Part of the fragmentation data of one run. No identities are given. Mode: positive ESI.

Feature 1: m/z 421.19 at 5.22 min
large (> 10 %): 421.1926	403.1874	403.1337	389.1738	389.1229	385.1689	375.1407	357.1731	357.1331	343.1570	343.1183	339.1594	329.1395	315.1226	311.1272	297.1487	297.1128	283.1324	269.1185	255.1377	255.1018	253.1220	241.1218	239.1075	227.1073	225.1277	211.1120	169.1012

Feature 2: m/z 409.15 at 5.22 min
large (> 10 %): 409.1488	391.1875	391.1342	377.1246	373.1672	373.1229	363.1414	349.1293	345.1707	345.1339	331.1552	331.1181	327.1593	317.1392	313.1431	313.1065	303.1231	299.1276	285.1122	271.1326	257.1171	243.1017	241.1228	229.1231	227.1075	225.0924	215.1071	201.0911

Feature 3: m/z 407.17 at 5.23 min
large (> 10 %): 407.1731	389.1619	375.1529	371.1500	361.1680	361.1236	347.1544	343.1547	329.1387	329.1022	325.1429	315.1559	315.1244	311.1274	301.1433	297.1478	283.1321	269.1175	255.1383	255.1020	241.1218	239.1072	227.1074	225.1271	215.1067	211.1125	197.0955	185.0962

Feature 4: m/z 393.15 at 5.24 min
large (> 10 %): 393.1552	375.1836	375.1427	361.1333	357.1344	347.1504	333.1366	329.1390	315.1230	311.1272	301.1438	297.1122	287.1281	283.1325	269.1174	255.1379	255.1025	251.1079	241.1227	229.1226	227.1066	225.1271	223.1125	213.0915	173.0962	171.1170	157.1014	109.0650

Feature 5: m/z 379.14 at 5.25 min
large (> 10 %): 379.1379	361.1675	361.1284	347.1585	343.1548	333.1702	333.1336	319.1505	315.1591	315.1227	301.1437	301.1075	297.1479	287.1290	283.1299	283.0996	273.1124	269.1168	255.1384	255.1014	241.1220	229.1223	227.1069	213.1273	213.0916	199.1114	185.0963	171.1166

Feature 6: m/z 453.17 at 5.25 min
large (> 10 %): 447.3480	435.1685	421.1577	417.1523	403.1393	393.1603	389.1625	375.1450	371.1497	357.1342	343.1554	329.1384	325.1437	315.1231	311.1278	297.1121	287.1284	283.1325	283.0965	269.1170	251.1067	241.1222	241.0859	227.1069	225.0919	213.0923	199.1123	109.0648

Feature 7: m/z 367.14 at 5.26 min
large (> 10 %): 367.1378	349.1669	349.1290	335.1147	331.1543	331.1173	321.1332	307.1183	303.1590	303.1229	289.1436	289.1075	285.1481	275.1282	271.0965	261.1107	257.1173	245.1171	243.1379	243.1015	229.1221	229.0863	215.1070	203.1067	201.0908	187.1118	173.0961	171.1168

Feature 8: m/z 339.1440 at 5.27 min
large (> 10 %): 339.1447	321.1331	307.1213	303.1220	293.1383	289.1073	279.1239	275.1277	261.1120	257.1171	247.1320	247.0943	243.1017	233.1172	229.1221	219.1013	215.1069	205.1226	201.0910	191.1064	189.0912	187.1117	177.0913	173.0961	171.1167	159.1169	159.0807	145.1012

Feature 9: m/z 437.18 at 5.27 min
large (> 10 %): 419.1798	405.1677	405.1112	401.1611	387.1500	373.1684	359.1528	355.1546	345.1349	341.1390	327.1591	327.1231	313.1425	299.1278	295.1324	285.1489	285.1126	281.1175	267.1384	255.1379	253.1222	241.1225	239.1074	227.1065	225.1282	185.0960	135.0806	109.0650

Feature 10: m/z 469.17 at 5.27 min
large (> 10 %): 451.1558	447.3449	437.1489	419.1374	405.1548	391.1390	373.1262	359.1140	355.1556	345.1340	331.1184	327.1226	313.1423	313.1065	299.1273	285.1117	283.1320	257.1172	243.1018	241.1229	225.0922	215.1074	191.0703	187.1120	175.0757	167.0704	109.0648	95.0493

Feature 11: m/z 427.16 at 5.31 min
large (> 10 %): 427.1545	409.1454	395.1351	391.1350	363.1441	359.1099	349.1293	345.1338	331.1172	317.1370	313.1058	303.1222	299.1234	299.0946	289.1073	287.1281	285.1123	271.1299	271.0968	261.1121	257.1164	243.1014	227.1072	215.1068	201.0911	199.1122	187.0757	109.0647

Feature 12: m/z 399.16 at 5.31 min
large (> 10 %): 363.1449	349.1287	335.1497	331.1171	321.1333	317.1378	307.1182	303.1222	289.1073	285.1120	275.1257	275.0942	271.1309	261.1114	257.1165	243.1014	233.1177	229.1221	229.0864	219.1009	217.0864	215.1070	203.1069	201.0907	189.0907	187.1117	173.0964	157.1015

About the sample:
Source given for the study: environmental samples
Acquired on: Q Exactive
Sample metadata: extract: PPL solid-phase extraction, methanol elution; material: seawater dissolved organic matter; method: C18 reverse phase, positive ESI, Q Exactive; latitude and longitude as deposited: 34.85 N, 121.40 W
Study: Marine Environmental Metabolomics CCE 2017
